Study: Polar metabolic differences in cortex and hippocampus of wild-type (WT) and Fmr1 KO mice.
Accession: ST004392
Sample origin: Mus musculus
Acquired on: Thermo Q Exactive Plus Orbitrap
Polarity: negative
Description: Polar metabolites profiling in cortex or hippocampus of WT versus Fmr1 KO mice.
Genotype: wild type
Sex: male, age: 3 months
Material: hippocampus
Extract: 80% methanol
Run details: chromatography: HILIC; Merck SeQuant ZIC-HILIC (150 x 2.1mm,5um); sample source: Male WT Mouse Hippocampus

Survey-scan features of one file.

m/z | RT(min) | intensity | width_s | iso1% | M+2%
319.004 | 7.92 | 1.6e5 | 12 | - | -
278.054 | 7.92 | 7.4e4 | 19 | - | -
206.030 | 7.94 | 4.2e5 | 43 | - | -
185.012 | 7.94 | 3.9e5 | 17 | - | -
226.048 | 7.94 | 3.9e5 | 20 | 7 | -
80.915 | 7.94 | 2.7e5 | 11 | - | -
767.112 | 7.94 | 1.9e5 | 30 | 39 | -
368.037 | 7.94 | 1.0e5 | 14 | - | -
77.014 | 7.94 | 8.1e4 | 7 | - | -
227.067 | 7.94 | 5.9e4 | 10 | - | -
158.846 | 7.94 | 5.8e4 | 11 | - | -
281.081 | 7.94 | 5.3e4 | 14 | - | -
228.064 | 7.94 | 5.0e4 | 10 | - | -
152.871 | 7.94 | 4.8e4 | 7 | - | -
140.071 | 7.94 | 4.7e4 | 8 | - | -
96.968 | 7.96 | 4.1e5 | 10 | - | -
152.995 | 7.96 | 2.5e5 | 21 | - | -
92.927 | 7.96 | 1.2e5 | 26 | - | -
103.002 | 7.96 | 1.1e5 | 10 | - | -
246.057 | 7.96 | 7.8e4 | 20 | - | -
146.017 | 7.96 | 7.0e4 | 20 | - | -
174.040 | 7.96 | 6.8e4 | 23 | - | -
142.050 | 7.96 | 6.1e4 | 13 | - | -
254.933 | 7.96 | 5.8e4 | 5 | - | -
294.076 | 7.96 | 4.7e4 | 17 | - | -
254.698 | 7.97 | 2.5e5 | 26 | - | -
321.002 | 7.97 | 1.6e5 | 13 | - | -
538.084 | 7.97 | 1.5e5 | 10 | 23 | -
536.067 | 7.97 | 1.1e5 | 10 | - | -
549.175 | 7.97 | 8.5e4 | 20 | - | -
347.067 | 7.97 | 4.8e4 | 6 | - | -
101.023 | 7.99 | 4.1e5 | 55 | - | -
83.012 | 7.99 | 3.3e5 | 26 | - | -
319.100 | 7.99 | 2.3e5 | 20 | 25 | -
107.035 | 7.99 | 2.1e5 | 6 | - | -
109.039 | 7.99 | 2.0e5 | 4 | - | -
586.141 | 7.99 | 1.9e5 | 13 | - | -
74.023 | 7.99 | 1.9e5 | 18 | - | -
163.024 | 7.99 | 1.6e5 | 13 | - | -
157.036 | 7.99 | 1.5e5 | 17 | - | -
295.072 | 7.99 | 1.4e5 | 13 | - | -
125.000 | 7.99 | 1.2e5 | 23 | - | -
245.007 | 7.99 | 1.1e5 | 17 | - | -
201.113 | 7.99 | 8.3e4 | 18 | - | -
232.082 | 7.99 | 7.7e4 | 13 | - | -
383.550 | 7.99 | 7.7e4 | 20 | - | -
215.032 | 7.99 | 7.5e4 | 20 | - | -
317.112 | 7.99 | 7.5e4 | 10 | - | -
157.050 | 7.99 | 7.0e4 | 4 | - | -
221.066 | 7.99 | 6.7e4 | 16 | - | -
189.076 | 7.99 | 6.6e4 | 17 | - | -
159.102 | 7.99 | 6.0e4 | 7 | - | -
167.011 | 7.99 | 5.9e4 | 23 | - | -
165.018 | 7.99 | 5.6e4 | 8 | - | -
145.086 | 7.99 | 5.3e4 | 13 | - | -
261.055 | 7.99 | 4.6e4 | 13 | - | -
300.085 | 7.99 | 4.2e4 | 13 | - | -
435.173 | 7.99 | 4.7e4 | 13 | - | -
211.001 | 8.01 | 2.8e5 | 27 | - | -
149.044 | 8.01 | 1.7e5 | 21 | - | -
130.055 | 8.01 | 9.4e4 | 8 | - | -
950.222 | 8.01 | 9.1e4 | 14 | - | -
372.053 | 8.01 | 8.1e4 | 14 | - | -
136.862 | 8.01 | 8.0e4 | 21 | - | -
700.077 | 8.01 | 5.9e4 | 7 | - | -
191.067 | 8.01 | 5.4e4 | 6 | - | -
404.015 | 8.02 | 2.8e5 | 17 | - | -
406.023 | 8.02 | 1.6e5 | 14 | - | -
256.050 | 8.02 | 9.3e4 | 11 | - | -
680.245 | 8.02 | 6.8e4 | 9 | - | -
443.121 | 8.02 | 4.5e4 | 7 | - | -
576.031 | 8.04 | 2.2e5 | 17 | 19 | 53
77.014 | 8.04 | 1.3e5 | 6 | - | -
917.982 | 8.04 | 1.2e5 | 6 | - | -
145.002 | 8.04 | 1.0e5 | 24 | - | -
172.024 | 8.04 | 9.6e4 | 10 | - | -
344.092 | 8.04 | 8.9e4 | 17 | - | -
192.990 | 8.04 | 8.7e4 | 24 | - | -
229.002 | 8.04 | 8.1e4 | 4 | - | -
94.924 | 8.04 | 7.5e4 | 23 | - | -
143.034 | 8.04 | 5.2e4 | 8 | - | -
252.935 | 8.04 | 5.2e4 | 11 | - | -
406.011 | 8.04 | 7.8e4 | 20 | - | -
699.082 | 8.04 | 5.3e4 | 14 | - | -
78.956 | 8.06 | 1.9e5 | 24 | - | -
127.050 | 8.06 | 1.4e5 | 7 | - | -
168.042 | 8.06 | 1.2e5 | 17 | - | -
389.170 | 8.06 | 1.1e5 | 11 | - | -
346.268 | 8.06 | 1.1e5 | 9 | - | -
865.299 | 8.06 | 1.0e5 | 13 | 63 | -
345.851 | 8.06 | 1.0e5 | 10 | - | -
96.966 | 8.06 | 8.6e4 | 11 | - | -
244.023 | 8.06 | 7.1e4 | 20 | - | -
157.126 | 8.06 | 4.8e4 | 7 | - | -
418.113 | 8.06 | 4.3e4 | 5 | - | -
334.323 | 8.06 | 4.1e4 | 6 | - | -
320.093 | 8.06 | 4.1e4 | 7 | - | -
346.091 | 8.06 | 1.7e5 | 11 | - | -
346.097 | 8.06 | 1.1e5 | 24 | - | -
346.009 | 8.06 | 9.5e4 | 18 | - | -
